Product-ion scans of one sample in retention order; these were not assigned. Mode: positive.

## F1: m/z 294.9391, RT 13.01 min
198.145;12
203.066;11
203.093;12
210.949;9
214.934;12
216.931;15
217.164;12
222.860;12
225.048;59
225.075;37
225.087;12
226.064;10
226.950;100
227.048;9
227.953;7
228.944;9
234.185;10
234.926;10
234.942;9
236.216;10
237.094;10
249.231;12
264.266;15
264.278;13
275.194;10
279.119;12
279.267;9
293.236;12

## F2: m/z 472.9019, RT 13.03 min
200.952;100
201.144;6
224.862;5
224.885;6
225.055;12
225.922;5
226.948;29
226.959;39
238.897;11
247.042;6
271.146;6
278.968;6
285.179;6
288.913;11
294.906;6
295.923;8
296.923;6
297.963;6
316.837;7
333.070;6
335.294;7
336.903;7
336.927;20
345.001;6
352.924;9
363.788;6
414.932;6
430.938;6

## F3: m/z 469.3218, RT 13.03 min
200.948;16
200.958;12
218.926;15
221.991;9
225.050;15
226.950;47
227.023;12
227.949;9
242.952;10
245.123;78
246.118;38
246.139;16
250.916;8
262.926;12
280.890;10
283.171;73
284.176;27
288.922;11
289.172;8
306.890;15
330.914;18
335.045;12
355.896;9
385.953;9
403.070;10
421.014;8
451.363;20
469.323;100

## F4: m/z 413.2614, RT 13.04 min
198.960;10
200.952;10
204.913;15
210.982;10
216.923;30
219.174;9
225.052;25
225.083;9
226.950;44
227.002;10
232.931;10
260.928;18
275.883;16
277.915;16
278.899;18
281.983;10
286.960;10
309.108;9
327.071;10
345.071;20
345.251;11
346.065;11
346.977;10
372.949;10
377.284;10
387.989;22
402.001;10
413.266;100

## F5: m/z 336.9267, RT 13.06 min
197.891;18
200.954;17
213.046;19
216.981;19
219.094;19
225.050;60
226.062;23
226.905;22
232.172;21
234.931;44
236.927;21
243.176;19
243.862;18
245.121;100
246.116;38
246.157;19
252.981;20
253.868;17
270.974;19
276.200;17
279.904;21
281.073;17
286.147;19
293.895;17
308.123;24
317.175;17
335.252;23
335.292;17

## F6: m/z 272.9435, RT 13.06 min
197.135;23
198.939;18
201.023;23
203.839;10
204.958;18
207.023;19
207.124;21
219.097;20
223.265;12
225.054;100
225.078;15
227.041;19
227.055;20
229.164;10
230.110;19
239.052;22
252.140;15
254.213;21
254.254;18
257.214;30
257.265;30

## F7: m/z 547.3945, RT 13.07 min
204.982;6
216.931;6
225.052;21
226.951;49
265.040;6
272.946;9
278.959;6
284.957;6
288.920;7
298.990;5
300.963;5
305.138;100
305.177;9
306.141;31
323.098;6
323.150;26
324.146;5
336.815;6
336.937;5
344.844;5
362.929;6
425.960;5
430.888;6
436.043;6
441.785;6
458.877;6
471.784;5
489.799;6

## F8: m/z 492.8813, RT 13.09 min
207.100;5
216.929;10
218.931;8
220.933;9
226.952;31
242.916;6
265.040;12
272.938;6
283.174;9
284.975;8
286.945;6
288.922;100
290.923;6
302.848;6
323.925;6
334.927;6
356.905;12
358.902;11
362.926;9
379.884;6
380.854;6
388.085;6
422.999;8
424.996;10
437.893;6
463.996;9
465.999;8
491.287;8

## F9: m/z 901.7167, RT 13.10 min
198.961;5
200.959;6
216.923;6
225.050;6
226.951;100
242.929;5
294.940;7
336.924;7
354.891;5
355.899;6
362.921;8
362.935;8
378.898;5
430.902;6
536.926;5
599.498;9
599.533;7
600.505;16
621.487;14
689.487;5
701.044;5
726.916;6
768.919;5
832.825;5
832.947;6
856.809;6
873.426;5
901.728;96

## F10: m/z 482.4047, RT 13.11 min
200.945;9
210.978;15
220.943;9
226.949;49
227.047;10
245.105;9
247.901;10
260.981;9
264.965;10
278.030;10
280.909;9
283.174;100
284.180;14
285.994;9
288.919;9
328.820;9
336.924;16
342.952;10
345.079;10
346.878;13
348.173;10
353.025;9
367.058;16
382.906;9
384.988;9
393.374;10
418.981;9
462.251;11

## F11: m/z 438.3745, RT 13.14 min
197.140;8
207.140;8
211.026;8
216.970;7
220.927;10
225.053;22
226.952;33
232.911;30
234.958;9
239.148;100
240.151;8
254.896;7
258.903;7
270.861;8
274.963;7
288.118;7
295.929;7
300.891;33
300.917;15
317.895;7
324.836;8
325.014;19
342.984;13
370.980;10
391.240;8
402.938;8
405.326;8
419.216;7

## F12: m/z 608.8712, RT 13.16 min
198.956;27
200.951;58
200.980;13
203.073;15
216.924;18
225.053;51
225.068;11
226.951;100
246.965;6
265.041;9
267.098;24
307.022;9
308.941;6
311.032;13
311.241;7
336.928;52
350.981;7
352.894;9
361.026;20
362.930;13
377.902;8
404.911;42
408.033;6
409.023;7
446.999;10
472.894;13
482.872;7
487.971;6
